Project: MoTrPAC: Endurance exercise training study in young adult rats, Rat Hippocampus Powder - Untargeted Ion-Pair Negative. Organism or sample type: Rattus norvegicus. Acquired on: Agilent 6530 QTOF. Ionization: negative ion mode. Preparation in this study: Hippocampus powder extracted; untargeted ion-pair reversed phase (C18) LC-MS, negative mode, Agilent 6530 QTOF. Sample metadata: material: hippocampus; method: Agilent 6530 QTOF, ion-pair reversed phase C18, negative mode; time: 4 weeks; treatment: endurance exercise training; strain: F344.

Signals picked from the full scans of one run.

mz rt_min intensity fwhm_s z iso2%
875.091 6.95 2.0e3 8 - -
936.196 6.95 1.6e3 12 - -
1114.146 6.95 1.5e3 8 - -
300.050 6.95 1.2e3 9 - -
1151.750 6.95 1.2e3 8 - -
1138.203 6.95 1.2e3 5 - -
324.089 6.95 1.1e3 6 - -
756.103 6.95 9.4e2 13 - -
612.065 6.96 3.2e3 9 - -
1098.179 6.96 3.1e3 9 1 33
1092.166 6.96 2.5e3 9 - -
1059.180 6.96 1.7e3 13 - -
634.047 6.96 1.6e3 10 - -
448.112 6.96 1.4e3 9 - -
585.982 6.96 1.4e3 7 - -
861.076 6.96 1.4e3 7 - -
803.054 6.96 1.4e3 8 - -
356.954 6.96 1.2e3 11 - -
732.024 6.96 1.1e3 8 - -
552.044 6.98 3.7e3 9 - -
476.076 6.98 3.0e3 12 - -
785.084 6.98 2.3e3 9 - -
608.135 6.98 1.9e3 11 - -
937.029 6.98 1.8e3 7 1 61
746.040 6.98 1.8e3 10 - -
1031.048 6.98 1.7e3 8 - -
919.055 6.98 1.7e3 7 - -
1075.106 6.98 1.5e3 8 - -
1132.122 6.98 1.5e3 9 1 69
942.133 6.98 1.4e3 7 - -
805.050 6.98 1.1e3 10 - -
1110.138 6.98 1.1e3 6 - -
288.121 6.98 1.1e3 11 - -
965.060 6.98 9.7e2 10 - -
1091.072 6.98 9.2e2 7 - -
783.995 6.98 9.1e2 8 - -
568.010 7.00 3.5e3 10 - -
903.092 7.00 3.3e3 8 1 -
446.098 7.00 3.2e3 9 - -
210.911 7.00 2.5e3 16 - -
